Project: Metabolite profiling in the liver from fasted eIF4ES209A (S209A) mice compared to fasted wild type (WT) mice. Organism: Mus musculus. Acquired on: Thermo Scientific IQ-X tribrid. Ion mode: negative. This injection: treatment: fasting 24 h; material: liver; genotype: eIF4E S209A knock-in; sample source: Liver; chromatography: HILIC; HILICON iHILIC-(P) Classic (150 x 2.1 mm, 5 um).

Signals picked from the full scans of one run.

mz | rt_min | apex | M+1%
365.091 | 10.01 | 4.1e4 | 16
731.095 | 10.01 | 2.8e4 | 23
929.299 | 10.01 | 2.6e4 | 31
378.061 | 10.01 | 1.8e4 | -
260.078 | 10.01 | 1.7e4 | -
78.790 | 10.01 | 1.5e4 | -
667.065 | 10.04 | 2.2e5 | 36
333.029 | 10.04 | 1.2e5 | 28
633.126 | 10.04 | 1.1e5 | 29
254.991 | 10.04 | 9.2e4 | -
272.089 | 10.04 | 9.0e4 | 10
304.061 | 10.04 | 6.5e4 | -
334.027 | 10.04 | 6.2e4 | 26
74.991 | 10.04 | 5.6e4 | -
338.049 | 10.04 | 5.0e4 | -
966.205 | 10.04 | 4.9e4 | 76
152.785 | 10.04 | 4.5e4 | -
322.060 | 10.04 | 4.3e4 | -
152.535 | 10.04 | 4.1e4 | 33
917.221 | 10.04 | 3.9e4 | 57
152.789 | 10.04 | 3.1e4 | -
146.046 | 10.04 | 3.1e4 | -
296.064 | 10.04 | 3.0e4 | -
84.009 | 10.04 | 3.0e4 | -
279.233 | 10.04 | 2.6e4 | -
76.267 | 10.04 | 2.6e4 | -
672.059 | 10.04 | 2.4e4 | 68
639.104 | 10.04 | 2.4e4 | -
76.268 | 10.04 | 2.3e4 | -
649.098 | 10.04 | 2.2e4 | -
671.058 | 10.04 | 2.2e4 | -
102.020 | 10.04 | 2.1e4 | -
640.103 | 10.04 | 1.9e4 | -
413.057 | 10.04 | 1.8e4 | -
841.246 | 10.04 | 1.6e4 | 44
123.045 | 10.04 | 1.4e4 | -
255.233 | 10.06 | 1.4e5 | 16
195.051 | 10.06 | 9.7e4 | 6
605.144 | 10.06 | 5.4e4 | 27
353.004 | 10.06 | 4.8e4 | -
261.073 | 10.06 | 4.3e4 | -
140.072 | 10.06 | 3.9e4 | -
122.044 | 10.06 | 2.9e4 | -
215.056 | 10.06 | 2.6e4 | -
321.065 | 10.06 | 2.4e4 | -
229.047 | 10.06 | 2.3e4 | -
302.068 | 10.06 | 2.2e4 | -
175.999 | 10.06 | 1.9e4 | -
96.972 | 10.06 | 1.7e4 | -
203.043 | 10.06 | 1.7e4 | -
286.060 | 10.06 | 1.7e4 | -
348.087 | 10.06 | 1.7e4 | -
554.123 | 10.09 | 1.3e5 | 24
247.057 | 10.09 | 4.6e4 | -
276.558 | 10.09 | 3.7e4 | -
203.056 | 10.09 | 2.0e4 | -
695.189 | 10.09 | 2.0e4 | 34
197.040 | 10.09 | 1.5e4 | -
201.077 | 10.09 | 1.5e4 | -
395.088 | 10.11 | 9.6e4 | 16
610.113 | 10.11 | 3.5e4 | -
352.071 | 10.11 | 2.6e4 | -
309.065 | 10.11 | 1.9e4 | -
400.049 | 10.11 | 1.7e4 | -
304.553 | 10.11 | 1.6e4 | -
223.046 | 10.11 | 1.6e4 | -
231.992 | 10.14 | 8.0e4 | 8
91.030 | 10.14 | 4.8e4 | -
371.538 | 10.14 | 4.4e4 | 25
266.900 | 10.14 | 1.8e4 | -
276.073 | 10.14 | 1.7e4 | -
827.121 | 10.14 | 1.7e4 | -
325.071 | 10.14 | 1.4e4 | -
246.062 | 10.17 | 6.4e4 | -
744.084 | 10.17 | 4.1e4 | 22
228.051 | 10.17 | 3.1e4 | -
339.076 | 10.17 | 2.9e4 | -
638.031 | 10.17 | 1.8e4 | -
386.095 | 10.19 | 9.7e4 | 32
217.072 | 10.19 | 4.8e4 | 9
786.198 | 10.19 | 1.7e4 | 27
167.504 | 10.22 | 2.5e4 | -
87.009 | 10.24 | 2.1e5 | 3
275.017 | 10.24 | 2.0e5 | 6
336.016 | 10.24 | 1.5e5 | 7
217.016 | 10.24 | 1.1e5 | 6
267.039 | 10.24 | 8.6e4 | 16
546.073 | 10.24 | 7.8e4 | 40
366.027 | 10.24 | 5.4e4 | 13
390.525 | 10.24 | 3.8e4 | 31
216.020 | 10.24 | 3.1e4 | -
267.290 | 10.24 | 3.0e4 | -
294.994 | 10.24 | 2.8e4 | -
231.000 | 10.24 | 2.7e4 | -
254.698 | 10.24 | 2.1e4 | -
554.060 | 10.24 | 2.0e4 | 36
182.510 | 10.24 | 1.7e4 | -
782.057 | 10.24 | 1.5e4 | -
137.005 | 10.24 | 1.4e4 | -
191.030 | 10.27 | 7.8e4 | -
191.028 | 10.27 | 7.4e4 | -
273.002 | 10.27 | 6.1e4 | -
111.012 | 10.27 | 2.0e4 | -
640.140 | 10.27 | 1.9e4 | -
535.133 | 10.27 | 1.7e4 | -
556.090 | 10.32 | 1.6e4 | 47
442.017 | 10.35 | 2.3e5 | 12
482.961 | 10.35 | 9.0e4 | 10
91.030 | 10.35 | 4.5e4 | -
201.136 | 10.35 | 3.7e4 | -
504.931 | 10.35 | 3.6e4 | 20
251.962 | 10.35 | 2.8e4 | 27
506.574 | 10.35 | 1.5e4 | 34
402.995 | 10.35 | 1.5e4 | -
621.037 | 10.37 | 7.6e4 | 21
626.051 | 10.37 | 1.6e4 | -
307.151 | 10.40 | 3.7e4 | -
301.531 | 10.40 | 3.6e4 | -
219.051 | 10.40 | 3.2e4 | -
296.045 | 10.40 | 2.6e4 | -
188.056 | 10.40 | 1.8e4 | -
386.095 | 10.43 | 6.1e4 | 31
116.983 | 10.43 | 4.6e4 | -
189.041 | 10.43 | 4.1e4 | -
326.074 | 10.43 | 1.6e4 | -
773.197 | 10.45 | 1.7e5 | 33
157.014 | 10.45 | 7.8e4 | -
423.126 | 10.45 | 2.5e4 | 21
262.057 | 10.45 | 2.1e4 | -
194.946 | 10.45 | 1.7e4 | -
366.027 | 10.48 | 3.4e4 | -
187.025 | 10.50 | 1.5e5 | 7
125.024 | 10.50 | 1.0e5 | 6
765.100 | 10.50 | 8.3e4 | 55
145.014 | 10.50 | 3.5e4 | -
616.111 | 10.50 | 3.5e4 | 54
99.045 | 10.50 | 2.9e4 | -
382.047 | 10.50 | 1.9e4 | -
297.065 | 10.53 | 1.3e5 | 11
509.731 | 10.53 | 2.6e4 | -
304.061 | 10.56 | 2.1e5 | 8
409.110 | 10.56 | 3.3e4 | 17
217.035 | 10.58 | 7.1e4 | 9
184.000 | 10.58 | 3.4e4 | -
625.186 | 10.58 | 2.1e4 | 32
199.025 | 10.58 | 1.5e4 | -
386.033 | 10.61 | 1.6e4 | -
203.056 | 10.61 | 1.5e4 | -
298.033 | 10.64 | 5.1e4 | -
91.030 | 10.64 | 4.7e4 | -
189.004 | 10.64 | 2.0e4 | -
196.895 | 10.66 | 5.2e4 | -
161.009 | 10.66 | 1.5e4 | -
153.067 | 10.66 | 1.4e4 | -
162.893 | 10.69 | 3.1e4 | -
240.871 | 10.69 | 2.5e4 | -
159.894 | 10.69 | 2.0e4 | -
160.893 | 10.69 | 1.9e4 | -
237.871 | 10.69 | 1.8e4 | -
156.895 | 10.69 | 1.7e4 | -
238.870 | 10.69 | 1.6e4 | -
234.872 | 10.69 | 1.5e4 | -
113.024 | 10.71 | 1.3e5 | -
82.030 | 10.71 | 5.4e4 | -
157.051 | 10.71 | 2.7e4 | -
87.045 | 10.71 | 2.6e4 | -
404.131 | 10.71 | 1.7e4 | -
74.025 | 10.74 | 1.2e5 | -
241.012 | 10.74 | 1.8e4 | -
264.952 | 10.77 | 2.7e4 | -
85.004 | 10.77 | 1.5e4 | -
247.046 | 10.79 | 3.4e4 | -
283.049 | 10.82 | 6.8e4 | 9
464.098 | 10.82 | 3.0e4 | 22
295.049 | 10.82 | 2.4e4 | -
210.540 | 10.82 | 2.3e4 | -
112.988 | 10.82 | 1.8e4 | -
368.999 | 10.82 | 1.4e4 | -
313.060 | 10.85 | 3.0e4 | -
89.026 | 10.85 | 1.4e4 | -
638.030 | 10.85 | 1.4e4 | -
484.048 | 10.87 | 3.5e4 | 13
237.099 | 10.87 | 2.3e4 | -
305.045 | 10.87 | 1.6e4 | -
442.059 | 10.90 | 2.1e4 | -
89.027 | 10.90 | 1.4e4 | -
147.030 | 10.92 | 1.4e5 | 6
129.019 | 10.95 | 2.3e5 | 5
184.061 | 10.95 | 1.7e4 | -
85.029 | 10.98 | 1.4e5 | 4
579.027 | 10.98 | 1.1e5 | 17
173.009 | 10.98 | 8.9e4 | 6
194.960 | 10.98 | 3.7e4 | -
916.212 | 11.03 | 5.8e4 | 39
457.603 | 11.03 | 2.7e4 | 40
155.035 | 11.03 | 1.5e4 | -
227.020 | 11.06 | 1.5e4 | -
189.124 | 11.08 | 2.7e4 | -
286.060 | 11.08 | 1.6e4 | -
131.083 | 11.11 | 2.1e5 | 5
521.983 | 11.11 | 4.5e4 | 10
543.953 | 11.11 | 2.6e4 | 29
80.965 | 11.14 | 9.6e4 | -
269.034 | 11.14 | 4.0e4 | -
338.989 | 11.14 | 1.5e4 | -
97.041 | 11.14 | 1.4e4 | -
271.473 | 11.14 | 1.4e4 | -
239.023 | 11.16 | 6.7e4 | -
96.009 | 11.16 | 6.1e4 | -
575.599 | 11.21 | 5.9e4 | 45
121.029 | 11.24 | 1.2e5 | -
114.936 | 11.24 | 1.6e4 | -
88.004 | 11.24 | 1.5e4 | -
118.952 | 11.29 | 1.4e4 | -
254.982 | 11.40 | 1.5e5 | 7
159.114 | 11.40 | 2.2e4 | -
115.076 | 11.40 | 1.8e4 | -
270.976 | 11.43 | 3.9e4 | -
252.966 | 11.43 | 3.8e4 | -
166.023 | 11.43 | 2.7e4 | -
114.020 | 11.43 | 1.7e4 | -
98.025 | 11.45 | 1.3e5 | -
134.895 | 11.45 | 6.3e4 | -
136.892 | 11.48 | 2.0e4 | -
91.030 | 11.53 | 4.8e4 | -
166.054 | 11.56 | 1.5e5 | -
122.025 | 11.56 | 2.4e4 | -
90.010 | 11.56 | 1.8e4 | -
83.014 | 11.58 | 2.5e4 | -
93.019 | 11.58 | 1.4e4 | -
135.045 | 11.61 | 1.4e4 | -
113.036 | 11.66 | 1.5e4 | -
244.166 | 11.69 | 1.9e5 | 10
306.167 | 11.69 | 7.5e4 | 10
201.088 | 11.69 | 5.8e4 | 11
229.143 | 11.69 | 3.3e4 | -
609.129 | 11.69 | 3.0e4 | 21
214.120 | 11.69 | 2.2e4 | -
287.172 | 11.69 | 2.0e4 | -
230.151 | 11.69 | 2.0e4 | -
342.143 | 11.69 | 1.5e4 | -
157.098 | 11.69 | 1.4e4 | -
112.937 | 11.71 | 3.1e4 | -
86.025 | 11.71 | 1.9e4 | -
114.902 | 11.74 | 2.2e4 | -
98.967 | 11.82 | 3.6e4 | -
241.002 | 11.84 | 1.7e4 | -
160.061 | 11.87 | 1.5e4 | -
254.982 | 11.90 | 7.4e4 | 6
372.014 | 11.90 | 4.6e4 | 26
745.034 | 11.90 | 3.8e4 | 24
323.146 | 11.90 | 3.8e4 | 12
163.061 | 11.90 | 1.9e4 | -
163.025 | 11.95 | 3.6e4 | -
195.051 | 11.98 | 2.0e5 | 6
124.007 | 11.98 | 6.1e4 | -
145.101 | 11.98 | 5.1e4 | -
135.030 | 11.98 | 5.0e4 | -
145.103 | 11.98 | 4.8e4 | -
165.040 | 11.98 | 3.2e4 | -
145.105 | 11.98 | 3.2e4 | -
103.004 | 11.98 | 3.1e4 | -
100.934 | 11.98 | 2.8e4 | -
265.057 | 11.98 | 2.6e4 | -
185.091 | 11.98 | 2.2e4 | -
173.045 | 11.98 | 1.8e4 | -
224.165 | 12.00 | 2.1e5 | 14
169.098 | 12.00 | 1.8e5 | 9
154.062 | 12.00 | 6.5e4 | 7
313.186 | 12.00 | 6.1e4 | 15
118.051 | 12.00 | 4.0e4 | -
115.921 | 12.00 | 3.4e4 | -
127.051 | 12.00 | 3.0e4 | -
146.966 | 12.00 | 2.8e4 | -
230.076 | 12.00 | 2.2e4 | -
327.181 | 12.00 | 1.8e4 | 23
146.095 | 12.00 | 1.8e4 | -
325.162 | 12.00 | 1.5e4 | -
237.124 | 12.03 | 1.1e5 | 15
170.997 | 12.03 | 5.1e4 | -
308.187 | 12.03 | 3.0e4 | 28
309.171 | 12.03 | 2.6e4 | 22
238.108 | 12.03 | 2.6e4 | 14
149.045 | 12.03 | 1.9e4 | -
93.019 | 12.03 | 1.5e4 | -
293.176 | 12.03 | 1.4e4 | -
239.140 | 12.05 | 4.5e4 | 15
126.056 | 12.08 | 1.6e4 | -
93.019 | 12.16 | 1.6e4 | -
100.040 | 12.21 | 4.3e4 | -
505.979 | 12.24 | 2.4e4 | -
125.036 | 12.26 | 2.5e4 | -
107.934 | 12.26 | 2.2e4 | -
105.936 | 12.29 | 4.6e4 | -
94.030 | 12.29 | 1.9e4 | -
99.009 | 12.29 | 1.7e4 | -
130.051 | 12.32 | 2.3e4 | -
100.986 | 12.37 | 7.1e4 | -
95.025 | 12.37 | 2.2e4 | -
99.009 | 12.40 | 1.6e4 | -
111.020 | 12.45 | 6.0e4 | -
93.019 | 12.45 | 1.6e4 | -
166.054 | 12.48 | 1.5e5 | 6
76.970 | 12.48 | 2.0e4 | -
124.040 | 12.50 | 4.3e4 | 9
91.030 | 12.50 | 4.0e4 | -
112.052 | 12.50 | 4.0e4 | -
129.056 | 12.50 | 2.2e4 | -
99.009 | 12.50 | 1.7e4 | -
103.040 | 12.53 | 1.2e5 | -
110.025 | 12.56 | 2.3e4 | -
122.967 | 12.56 | 1.4e4 | -
74.994 | 12.58 | 2.1e4 | -
196.895 | 12.69 | 1.7e5 | -
238.903 | 12.69 | 3.4e4 | -
216.854 | 12.69 | 1.9e4 | -
358.850 | 12.69 | 1.7e4 | -
158.925 | 12.72 | 1.2e5 | -
143.915 | 12.72 | 9.4e4 | -
478.790 | 12.72 | 7.6e4 | -
338.817 | 12.72 | 5.9e4 | -
194.927 | 12.72 | 4.3e4 | -
500.772 | 12.72 | 3.6e4 | -
316.869 | 12.72 | 2.8e4 | -
196.885 | 12.72 | 2.8e4 | -
298.858 | 12.72 | 1.7e4 | -
522.754 | 12.72 | 1.7e4 | -
576.767 | 12.72 | 1.6e4 | -
96.960 | 12.74 | 1.7e5 | -
260.873 | 12.74 | 1.3e5 | -
276.847 | 12.74 | 2.8e4 | -
282.855 | 12.77 | 3.3e4 | -
197.895 | 12.77 | 1.8e4 | -
112.955 | 12.77 | 1.7e4 | -
274.872 | 12.77 | 1.5e4 | -
298.829 | 12.77 | 1.4e4 | -
191.020 | 12.82 | 1.2e5 | 6
93.019 | 12.85 | 1.6e4 | -
93.001 | 12.88 | 1.9e5 | -
113.024 | 12.88 | 8.7e4 | -
207.955 | 12.90 | 5.4e4 | -
91.030 | 12.98 | 3.9e4 | -
115.004 | 13.01 | 1.9e4 | -
136.892 | 13.04 | 2.0e4 | -
98.967 | 13.06 | 3.5e4 | -
121.041 | 13.09 | 2.0e5 | -
94.981 | 13.09 | 1.6e5 | -
194.906 | 13.09 | 1.2e5 | -
117.929 | 13.09 | 6.2e4 | 8
99.926 | 13.09 | 3.0e4 | -
281.249 | 13.09 | 1.9e4 | -
195.906 | 13.09 | 1.8e4 | -
318.858 | 13.12 | 1.1e5 | -
134.895 | 13.12 | 6.3e4 | -
158.925 | 13.12 | 4.3e4 | -
89.043 | 13.12 | 2.3e4 | -
118.927 | 13.12 | 1.7e4 | -
340.840 | 13.12 | 1.5e4 | -
178.915 | 13.12 | 1.5e4 | -
114.934 | 13.14 | 2.6e4 | -
99.009 | 13.14 | 1.5e4 | -
93.035 | 13.20 | 2.6e4 | -
94.993 | 13.22 | 5.2e4 | -
109.041 | 13.25 | 1.6e4 | -
80.965 | 13.28 | 8.2e4 | -
134.047 | 13.30 | 2.4e5 | -
91.040 | 13.33 | 3.3e4 | -
115.004 | 13.33 | 1.6e4 | -
100.986 | 13.35 | 2.3e5 | -
92.022 | 13.35 | 2.6e4 | -
102.056 | 13.38 | 6.7e4 | -
111.020 | 13.38 | 6.2e4 | -
85.029 | 13.38 | 4.4e4 | -
93.019 | 13.41 | 1.7e4 | -
228.932 | 13.43 | 3.6e4 | -
146.966 | 13.43 | 3.2e4 | -
98.025 | 13.46 | 9.8e4 | -
310.878 | 13.46 | 2.2e4 | -
124.007 | 13.46 | 1.9e4 | -
350.870 | 13.46 | 1.8e4 | -
94.981 | 13.49 | 1.7e5 | -
162.908 | 13.49 | 9.6e4 | -
72.970 | 13.49 | 7.4e4 | -
206.897 | 13.49 | 4.5e4 | -
164.905 | 13.49 | 3.6e4 | -
195.051 | 13.49 | 3.4e4 | -
248.973 | 13.49 | 3.2e4 | -
208.895 | 13.49 | 1.8e4 | -
154.062 | 13.49 | 1.6e4 | -
130.975 | 13.57 | 5.5e4 | -
74.968 | 13.57 | 4.6e4 | -
86.985 | 13.57 | 1.8e4 | -
374.773 | 13.62 | 2.3e5 | 3
430.740 | 13.62 | 8.9e4 | -
512.685 | 13.62 | 6.4e4 | -
436.774 | 13.62 | 4.4e4 | -
317.823 | 13.62 | 4.2e4 | -
432.738 | 13.62 | 3.8e4 | -
474.730 | 13.62 | 3.1e4 | -
514.684 | 13.62 | 2.9e4 | -
